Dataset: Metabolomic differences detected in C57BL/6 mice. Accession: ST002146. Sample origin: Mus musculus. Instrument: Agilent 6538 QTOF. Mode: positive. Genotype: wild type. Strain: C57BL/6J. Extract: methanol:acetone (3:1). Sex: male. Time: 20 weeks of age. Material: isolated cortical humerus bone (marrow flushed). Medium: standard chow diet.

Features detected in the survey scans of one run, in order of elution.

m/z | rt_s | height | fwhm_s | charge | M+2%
759.106 | 175 | 1.6e3 | 15 | - | -
338.337 | 175 | 1.4e3 | 29 | - | -
498.301 | 176 | 7.4e3 | 5 | - | -
787.109 | 176 | 4.0e3 | 10 | - | -
507.292 | 176 | 3.7e3 | 14 | - | -
368.350 | 176 | 3.6e3 | 31 | - | -
335.102 | 176 | 3.3e3 | 12 | - | -
649.291 | 176 | 2.6e3 | 15 | - | -
521.188 | 176 | 2.3e3 | 8 | - | -
198.978 | 176 | 2.1e3 | 15 | - | -
213.139 | 176 | 2.0e3 | 10 | - | -
545.815 | 176 | 2.0e3 | 14 | - | -
941.126 | 176 | 2.0e3 | 7 | - | -
617.850 | 176 | 1.5e3 | 16 | - | -
459.211 | 177 | 1.3e4 | 10 | - | -
505.219 | 177 | 1.2e4 | 15 | - | -
661.068 | 177 | 4.2e3 | 14 | - | -
595.332 | 177 | 4.0e3 | 37 | 2 | -
457.208 | 177 | 3.9e3 | 15 | - | -
282.271 | 177 | 3.2e3 | 23 | - | -
603.318 | 177 | 2.8e3 | 15 | 2 | -
333.328 | 177 | 2.6e3 | 31 | - | -
529.022 | 177 | 2.5e3 | 19 | - | -
428.990 | 177 | 2.5e3 | 18 | - | -
373.239 | 177 | 2.1e3 | 16 | - | -
275.072 | 177 | 2.0e3 | 14 | - | -
517.835 | 177 | 1.6e3 | 11 | - | -
214.248 | 179 | 5.0e3 | 30 | - | -
506.290 | 179 | 4.0e3 | 19 | 2 | -
555.027 | 179 | 3.5e3 | 34 | - | -
358.222 | 179 | 3.0e3 | 30 | - | -
275.066 | 179 | 2.5e3 | 12 | - | -
519.023 | 179 | 1.9e3 | 16 | - | -
624.029 | 179 | 1.6e3 | 7 | - | -
312.322 | 180 | 9.9e3 | 37 | 1 | -
671.094 | 180 | 7.2e3 | 26 | - | -
357.143 | 180 | 6.6e3 | 7 | - | -
371.159 | 180 | 5.7e3 | 7 | - | -
739.079 | 180 | 5.0e3 | 23 | - | -
240.224 | 180 | 4.0e3 | 22 | - | -
607.040 | 180 | 3.8e3 | 18 | - | -
346.012 | 180 | 3.6e3 | 10 | - | -
687.063 | 180 | 2.4e3 | 11 | - | -
951.125 | 180 | 2.1e3 | 8 | - | -
507.794 | 180 | 1.9e3 | 8 | - | -
561.033 | 181 | 5.8e3 | 20 | - | -
576.376 | 181 | 5.2e3 | 12 | 2 | -
240.230 | 181 | 4.8e3 | 33 | - | -
512.153 | 181 | 4.3e3 | 14 | - | -
258.275 | 181 | 4.0e3 | 31 | - | -
268.257 | 181 | 3.6e3 | 38 | - | -
285.294 | 181 | 2.8e3 | 37 | - | -
570.853 | 181 | 2.1e3 | 14 | - | -
511.264 | 181 | 2.1e3 | 7 | - | -
545.824 | 181 | 2.0e3 | 10 | - | -
851.091 | 181 | 1.9e3 | 18 | - | -
707.357 | 181 | 1.9e3 | 14 | - | -
627.308 | 183 | 9.2e3 | 29 | - | -
534.138 | 183 | 5.7e3 | 16 | 1 | -
584.369 | 183 | 4.7e3 | 8 | 2 | -
343.126 | 183 | 3.6e3 | 7 | - | -
371.011 | 183 | 3.3e3 | 25 | - | -
203.989 | 183 | 3.3e3 | 27 | - | -
807.070 | 183 | 3.1e3 | 25 | - | -
596.325 | 183 | 1.7e3 | 11 | - | -
478.313 | 184 | 8.0e3 | 16 | 1 | -
508.782 | 184 | 6.5e3 | 10 | - | -
497.812 | 184 | 6.2e3 | 8 | - | -
629.017 | 184 | 4.3e3 | 20 | - | -
104.990 | 184 | 3.9e3 | 14 | - | -
643.288 | 184 | 3.7e3 | 25 | - | -
573.832 | 184 | 3.5e3 | 8 | - | -
592.357 | 184 | 2.1e3 | 7 | - | -
459.270 | 185 | 1.3e4 | 12 | 1 | -
218.962 | 185 | 1.1e4 | 27 | - | -
217.097 | 185 | 9.4e3 | 19 | - | -
559.312 | 185 | 9.0e3 | 15 | 2 | -
147.087 | 185 | 6.2e3 | 52 | - | -
336.064 | 185 | 4.4e3 | 15 | - | -
344.997 | 185 | 4.3e3 | 20 | - | -
309.043 | 185 | 3.6e3 | 10 | - | -
254.244 | 185 | 3.6e3 | 33 | - | -
570.346 | 185 | 3.1e3 | 11 | - | -
146.014 | 185 | 2.6e3 | 19 | - | -
541.340 | 185 | 2.2e3 | 20 | - | -
516.261 | 185 | 2.1e3 | 10 | - | -
875.054 | 185 | 2.1e3 | 23 | - | -
252.987 | 185 | 1.7e3 | 7 | - | -
402.096 | 185 | 1.7e3 | 11 | - | -
175.122 | 185 | 1.6e3 | 14 | - | -
152.115 | 187 | 1.2e4 | 56 | - | -
551.322 | 187 | 1.2e4 | 19 | - | -
560.292 | 187 | 8.2e3 | 14 | 2 | -
575.316 | 187 | 6.4e3 | 22 | - | -
200.970 | 187 | 5.8e3 | 23 | - | -
561.288 | 187 | 3.4e3 | 8 | 2 | -
549.828 | 187 | 3.1e3 | 25 | - | -
151.121 | 187 | 3.0e3 | 54 | - | -
481.070 | 187 | 2.9e3 | 20 | - | -
310.303 | 187 | 2.6e3 | 34 | - | -
600.963 | 187 | 2.0e3 | 7 | - | -
740.082 | 187 | 1.6e3 | 19 | - | -
166.128 | 188 | 8.9e3 | 91 | - | -
541.833 | 188 | 6.3e3 | 22 | - | -
320.090 | 188 | 5.9e3 | 15 | - | -
324.241 | 188 | 4.6e3 | 35 | - | -
562.360 | 188 | 4.3e3 | 14 | - | -
206.070 | 188 | 3.2e3 | 11 | - | -
165.135 | 188 | 2.2e3 | 19 | - | -
539.214 | 188 | 2.1e3 | 7 | - | -
571.352 | 188 | 2.1e3 | 23 | - | -
281.080 | 188 | 1.8e3 | 16 | - | -
1082.620 | 188 | 1.8e3 | 25 | - | -
693.321 | 188 | 1.8e3 | 15 | - | -
578.306 | 188 | 1.8e3 | 15 | - | -
756.071 | 188 | 1.7e3 | 8 | - | -
943.039 | 188 | 1.5e3 | 15 | - | -
242.277 | 188 | 1.5e3 | 11 | - | -
139.100 | 190 | 8.3e3 | 15 | - | -
428.364 | 190 | 5.4e3 | 29 | 1 | -
501.232 | 190 | 5.4e3 | 8 | - | -
617.227 | 190 | 4.5e3 | 14 | - | -
169.032 | 190 | 4.2e3 | 20 | - | -
380.137 | 190 | 3.7e3 | 19 | - | -
112.072 | 190 | 2.7e3 | 14 | - | -
296.289 | 190 | 2.7e3 | 46 | - | -
536.286 | 190 | 2.4e3 | 16 | - | -
519.213 | 190 | 2.3e3 | 10 | - | -
532.981 | 190 | 2.3e3 | 22 | - | -
495.123 | 190 | 1.5e3 | 11 | - | -
225.029 | 190 | 1.5e3 | 11 | - | -
565.217 | 191 | 8.7e3 | 14 | - | -
217.103 | 191 | 8.0e3 | 20 | - | -
528.302 | 191 | 6.3e3 | 19 | 2 | -
520.815 | 191 | 6.0e3 | 16 | - | -
424.335 | 191 | 6.0e3 | 20 | 1 | -
617.340 | 191 | 3.6e3 | 30 | 2 | -
295.033 | 191 | 3.3e3 | 19 | - | -
625.333 | 191 | 3.0e3 | 11 | 2 | -
338.958 | 191 | 2.9e3 | 22 | - | -
438.988 | 191 | 2.4e3 | 23 | - | -
509.025 | 191 | 2.3e3 | 20 | - | -
448.335 | 191 | 2.1e3 | 20 | - | -
498.992 | 191 | 2.0e3 | 12 | - | -
645.000 | 191 | 2.0e3 | 16 | - | -
639.351 | 191 | 1.9e3 | 10 | - | -
342.328 | 191 | 1.5e3 | 12 | - | -
212.997 | 192 | 7.4e3 | 14 | - | -
381.033 | 192 | 5.7e3 | 26 | - | -
257.108 | 192 | 4.5e3 | 16 | - | -
398.318 | 192 | 4.2e3 | 16 | - | -
372.238 | 192 | 4.1e3 | 25 | - | -
367.230 | 192 | 3.6e3 | 30 | - | -
550.816 | 192 | 3.6e3 | 18 | - | -
672.095 | 192 | 2.9e3 | 22 | - | -
452.365 | 192 | 2.8e3 | 34 | - | -
231.249 | 192 | 2.6e3 | 34 | - | -
249.151 | 192 | 2.5e3 | 14 | - | -
545.815 | 192 | 2.4e3 | 18 | - | -
533.993 | 192 | 2.1e3 | 20 | - | -
563.350 | 192 | 1.6e3 | 14 | - | -
712.982 | 192 | 1.5e3 | 19 | - | -
161.101 | 192 | 1.4e3 | 8 | - | -
464.990 | 194 | 9.5e3 | 25 | - | -
517.004 | 194 | 7.0e3 | 20 | - | -
316.980 | 194 | 6.3e3 | 25 | - | -
305.154 | 194 | 6.0e3 | 18 | 1 | -
493.043 | 194 | 5.8e3 | 26 | 1 | -
521.252 | 194 | 3.8e3 | 8 | - | -
466.010 | 194 | 3.6e3 | 20 | - | -
250.950 | 194 | 2.6e3 | 20 | - | -
260.066 | 194 | 2.2e3 | 11 | - | -
188.026 | 194 | 2.1e3 | 12 | - | -
601.986 | 194 | 2.0e3 | 12 | - | -
736.944 | 194 | 1.9e3 | 15 | - | -
263.070 | 194 | 1.8e3 | 19 | - | -
765.000 | 194 | 1.6e3 | 12 | - | -
175.118 | 194 | 1.5e3 | 12 | - | -
315.156 | 195 | 1.0e4 | 23 | 1 | -
234.976 | 195 | 1.0e4 | 23 | - | -
139.104 | 195 | 7.3e3 | 11 | - | -
598.391 | 195 | 6.2e3 | 10 | 2 | -
584.991 | 195 | 5.9e3 | 19 | - | -
424.163 | 195 | 4.6e3 | 14 | - | -
331.020 | 195 | 3.6e3 | 35 | - | -
697.007 | 195 | 3.3e3 | 20 | - | -
422.317 | 195 | 2.9e3 | 20 | - | -
669.969 | 195 | 2.9e3 | 14 | - | -
620.402 | 195 | 2.8e3 | 18 | 2 | -
259.108 | 195 | 2.0e3 | 19 | - | -
804.927 | 195 | 1.7e3 | 11 | - | -
610.910 | 195 | 1.4e3 | 7 | - | -
805.944 | 195 | 1.4e3 | 10 | - | -
226.152 | 196 | 9.4e3 | 59 | - | -
178.080 | 196 | 7.0e3 | 12 | - | -
671.337 | 196 | 6.4e3 | 22 | - | -
606.380 | 196 | 5.5e3 | 12 | 2 | -
302.965 | 196 | 4.0e3 | 20 | - | -
282.277 | 196 | 3.9e3 | 23 | - | -
563.853 | 196 | 3.1e3 | 20 | - | -
425.159 | 196 | 3.0e3 | 12 | - | -
614.371 | 196 | 2.7e3 | 10 | - | -
668.952 | 196 | 2.6e3 | 19 | - | -
538.778 | 196 | 2.0e3 | 11 | - | -
332.953 | 196 | 2.0e3 | 20 | - | -
189.134 | 196 | 1.7e3 | 14 | - | -
221.035 | 196 | 1.6e3 | 8 | - | -
736.934 | 196 | 1.5e3 | 18 | - | -
573.332 | 198 | 7.9e3 | 27 | 2 | -
581.321 | 198 | 6.8e3 | 25 | 2 | -
595.349 | 198 | 5.0e3 | 12 | - | -
128.104 | 198 | 4.1e3 | 14 | - | -
603.335 | 198 | 3.8e3 | 10 | 2 | -
133.956 | 198 | 3.6e3 | 14 | - | -
144.977 | 198 | 3.6e3 | 12 | - | -
720.963 | 198 | 3.3e3 | 16 | - | -
301.140 | 198 | 2.8e3 | 14 | - | -
592.357 | 198 | 2.7e3 | 11 | - | -
196.128 | 198 | 2.7e3 | 23 | - | -
402.347 | 198 | 2.3e3 | 22 | - | -
347.164 | 198 | 1.8e3 | 10 | - | -
123.939 | 198 | 1.8e3 | 16 | - | -
210.144 | 198 | 1.5e3 | 10 | - | -
609.244 | 199 | 1.1e4 | 5 | 1 | -
131.959 | 199 | 7.6e3 | 14 | - | -
652.983 | 199 | 5.8e3 | 18 | - | -
243.936 | 199 | 4.2e3 | 12 | - | -
126.089 | 199 | 3.4e3 | 57 | - | -
286.947 | 199 | 3.1e3 | 10 | - | -
372.305 | 199 | 3.0e3 | 7 | - | -
150.972 | 199 | 2.9e3 | 15 | - | -
336.918 | 199 | 2.6e3 | 8 | - | -
788.954 | 199 | 2.5e3 | 16 | - | -
647.343 | 199 | 2.2e3 | 20 | 2 | -
856.942 | 199 | 2.2e3 | 16 | - | -
924.932 | 199 | 1.6e3 | 8 | - | -
992.908 | 199 | 1.4e3 | 5 | - | -
270.975 | 200 | 9.2e3 | 15 | - | -
242.922 | 200 | 8.9e3 | 10 | - | -
596.325 | 200 | 8.2e3 | 5 | - | -
164.139 | 200 | 7.6e3 | 19 | - | -
547.263 | 200 | 7.3e3 | 7 | - | -
430.908 | 200 | 5.8e3 | 8 | - | -
170.114 | 200 | 5.6e3 | 26 | - | -
661.256 | 200 | 5.1e3 | 5 | - | -
503.297 | 200 | 4.9e3 | 5 | - | -
198.125 | 200 | 4.8e3 | 34 | - | -
200.157 | 200 | 4.0e3 | 16 | - | -
582.806 | 200 | 2.7e3 | 19 | - | -
551.820 | 200 | 2.7e3 | 8 | - | -
687.309 | 200 | 2.7e3 | 18 | - | -
378.897 | 200 | 2.6e3 | 8 | - | -
279.090 | 200 | 2.5e3 | 16 | - | -
474.934 | 200 | 2.4e3 | 15 | - | -
213.139 | 200 | 2.4e3 | 25 | - | -
672.338 | 200 | 2.2e3 | 18 | - | -
737.954 | 200 | 1.8e3 | 10 | - | -
574.965 | 200 | 1.7e3 | 10 | - | -
941.918 | 200 | 1.4e3 | 10 | - | -
588.343 | 202 | 1.2e4 | 8 | 2 | -
239.987 | 202 | 1.1e4 | 4 | - | -
542.829 | 202 | 6.2e3 | 19 | - | -
200.162 | 202 | 5.1e3 | 16 | - | -
176.141 | 202 | 4.7e3 | 20 | - | -
172.130 | 202 | 4.1e3 | 19 | - | -
274.271 | 202 | 2.9e3 | 22 | - | -
182.150 | 202 | 2.8e3 | 22 | - | -
188.031 | 202 | 2.8e3 | 10 | - | -
595.850 | 202 | 2.7e3 | 14 | - | -
227.158 | 202 | 2.6e3 | 37 | - | -
420.212 | 202 | 2.0e3 | 10 | - | -
190.155 | 202 | 1.8e3 | 15 | - | -
639.861 | 202 | 1.8e3 | 11 | - | -
286.105 | 202 | 1.6e3 | 11 | - | -
152.055 | 203 | 1.1e4 | 7 | - | -
328.059 | 203 | 6.3e3 | 5 | - | -
111.088 | 203 | 2.4e3 | 7 | - | -
194.151 | 203 | 2.2e3 | 12 | - | -
1109.668 | 203 | 2.0e3 | 8 | - | -
266.846 | 205 | 8.5e3 | 5 | - | -
585.235 | 205 | 8.1e3 | 5 | - | -
138.904 | 205 | 6.9e3 | 5 | - | -
382.759 | 205 | 6.3e3 | 5 | - | -
340.278 | 205 | 3.9e3 | 7 | - | -
154.120 | 205 | 3.5e3 | 23 | - | -
208.886 | 206 | 8.0e3 | 5 | - | -
196.860 | 206 | 6.9e3 | 7 | - | -
198.855 | 206 | 6.7e3 | 8 | - | -
258.812 | 206 | 6.4e3 | 7 | - | -
232.891 | 206 | 5.7e3 | 14 | - | -
178.117 | 206 | 4.2e3 | 10 | - | -
135.102 | 206 | 3.5e3 | 15 | - | -
388.701 | 206 | 3.4e3 | 16 | - | -
234.891 | 206 | 2.3e3 | 8 | - | -
270.792 | 207 | 6.2e3 | 10 | - | -
222.864 | 207 | 5.6e3 | 11 | - | -
398.735 | 207 | 4.9e3 | 10 | - | -
224.862 | 207 | 4.6e3 | 10 | - | -
127.118 | 207 | 3.8e3 | 11 | - | -
572.608 | 207 | 3.6e3 | 8 | - | -
590.581 | 207 | 3.6e3 | 8 | - | -
634.559 | 207 | 3.5e3 | 5 | - | -
632.563 | 207 | 3.5e3 | 10 | - | -
806.438 | 207 | 3.5e3 | 5 | - | -
456.695 | 207 | 3.2e3 | 8 | - | -
458.689 | 207 | 3.0e3 | 7 | - | -
506.619 | 207 | 3.0e3 | 5 | - | -
282.821 | 207 | 2.9e3 | 7 | - | -
280.824 | 207 | 2.7e3 | 12 | - | -
748.478 | 207 | 2.7e3 | 7 | - | -
396.737 | 207 | 2.6e3 | 7 | - | -
214.833 | 207 | 2.3e3 | 8 | - | -
600.605 | 207 | 2.3e3 | 7 | - | -
998.277 | 207 | 2.1e3 | 11 | - | -
918.399 | 207 | 2.0e3 | 5 | - | -
758.502 | 207 | 1.9e3 | 5 | - | -
386.709 | 207 | 1.8e3 | 10 | - | -
330.748 | 207 | 1.8e3 | 10 | - | -
1040.259 | 207 | 1.7e3 | 5 | - | -
467.182 | 209 | 9.9e3 | 11 | - | -
272.787 | 209 | 7.6e3 | 11 | - | -
404.681 | 209 | 4.6e3 | 11 | - | -
664.516 | 209 | 3.6e3 | 7 | - | -
648.538 | 209 | 3.6e3 | 12 | - | -
530.623 | 209 | 3.3e3 | 10 | - | -
588.580 | 209 | 3.2e3 | 15 | - | -
812.384 | 209 | 3.1e3 | 5 | - | -
514.651 | 209 | 3.1e3 | 10 | - | -
650.533 | 209 | 3.1e3 | 14 | - | -
780.430 | 209 | 3.0e3 | 8 | - | -
532.620 | 209 | 2.9e3 | 11 | - | -
592.577 | 209 | 2.8e3 | 10 | - | -
826.401 | 209 | 2.6e3 | 7 | - | -
580.550 | 209 | 2.5e3 | 8 | - | -
534.620 | 209 | 2.3e3 | 7 | - | -
598.612 | 209 | 2.2e3 | 5 | - | -
940.324 | 209 | 1.9e3 | 10 | - | -
1042.256 | 209 | 1.9e3 | 8 | - | -
954.303 | 209 | 1.9e3 | 7 | - | -
212.835 | 209 | 1.7e3 | 10 | - | -
1000.280 | 209 | 1.6e3 | 10 | - | -
938.320 | 209 | 1.6e3 | 7 | - | -
1024.287 | 209 | 1.5e3 | 8 | - | -
132.099 | 210 | 8.5e3 | 10 | - | -
414.712 | 210 | 4.3e3 | 11 | - | -
446.665 | 210 | 4.0e3 | 7 | - | -
472.663 | 210 | 3.4e3 | 19 | - | -
782.422 | 210 | 3.4e3 | 10 | - | -
606.551 | 210 | 3.4e3 | 14 | - | -
462.638 | 210 | 3.2e3 | 10 | - | -
274.784 | 210 | 3.1e3 | 14 | - | -
638.507 | 210 | 3.1e3 | 7 | - | -
800.395 | 210 | 2.9e3 | 14 | - | -
1081.619 | 210 | 2.7e3 | 7 | - | -
474.661 | 210 | 2.5e3 | 12 | - | -
866.384 | 210 | 2.5e3 | 5 | - | -
604.557 | 210 | 2.4e3 | 12 | - | -
168.133 | 210 | 2.2e3 | 10 | - | -
768.448 | 210 | 2.1e3 | 5 | - | -
942.314 | 210 | 2.0e3 | 16 | - | -
956.296 | 210 | 1.9e3 | 12 | - | -
542.651 | 210 | 1.8e3 | 7 | - | -
982.302 | 210 | 1.7e3 | 19 | - | -
290.760 | 211 | 5.1e3 | 12 | - | -
322.046 | 211 | 4.5e3 | 26 | - | -
117.101 | 211 | 4.3e3 | 7 | - | -
722.467 | 211 | 4.0e3 | 14 | - | -
180.133 | 211 | 3.7e3 | 18 | - | -
840.386 | 211 | 3.6e3 | 7 | - | -
464.630 | 211 | 3.4e3 | 19 | - | -
822.407 | 211 | 3.3e3 | 5 | - | -
764.452 | 211 | 3.2e3 | 8 | - | -
706.497 | 211 | 3.1e3 | 10 | - | -
432.679 | 211 | 3.0e3 | 18 | - | -
416.704 | 211 | 2.8e3 | 16 | - | -
646.538 | 211 | 2.8e3 | 8 | - | -
724.469 | 211 | 2.7e3 | 11 | - | -
1090.177 | 211 | 2.5e3 | 14 | - | -
834.348 | 211 | 2.5e3 | 5 | - | -
1148.136 | 211 | 2.4e3 | 14 | - | -
852.404 | 211 | 2.4e3 | 8 | - | -
230.805 | 211 | 1.9e3 | 18 | - | -
1030.223 | 211 | 1.9e3 | 14 | - | -
1010.303 | 211 | 1.8e3 | 8 | - | -
1072.210 | 211 | 1.8e3 | 5 | - | -
246.163 | 211 | 1.7e3 | 10 | - | -
958.287 | 211 | 1.7e3 | 18 | - | -
1018.248 | 211 | 1.7e3 | 7 | - | -
1088.190 | 211 | 1.6e3 | 15 | - | -
1026.285 | 211 | 1.4e3 | 7 | - | -
284.179 | 213 | 1.1e4 | 10 | 1 | -
116.102 | 213 | 8.7e3 | 14 | - | -
288.765 | 213 | 8.2e3 | 15 | - | -
175.150 | 213 | 6.4e3 | 14 | - | -
846.325 | 213 | 5.1e3 | 14 | - | -
830.355 | 213 | 4.6e3 | 16 | - | -
262.196 | 213 | 4.3e3 | 8 | - | -
832.350 | 213 | 4.3e3 | 8 | - | -
430.685 | 213 | 4.1e3 | 22 | - | -
680.488 | 213 | 4.0e3 | 11 | - | -
